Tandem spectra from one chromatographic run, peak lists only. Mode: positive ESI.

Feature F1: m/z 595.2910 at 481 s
595.289  100
537.251  10
419.221  10
95.086  8
563.264  7
442.880  7
67.054  7
293.130  5
350.712  5
401.141  5

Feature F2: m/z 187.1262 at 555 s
88.021  100
130.159  84
57.070  50
187.127  48
131.162  36
74.096  34
83.085  27

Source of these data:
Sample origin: Mus musculus
Acquired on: Q Exactive
Study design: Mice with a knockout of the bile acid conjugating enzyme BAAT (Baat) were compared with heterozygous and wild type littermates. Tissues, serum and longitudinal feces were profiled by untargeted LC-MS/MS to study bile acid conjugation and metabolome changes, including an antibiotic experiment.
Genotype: Baat knockout
Extract: 70% methanol
Material: feces
Dataset: BAAT knockout mouse metabolome
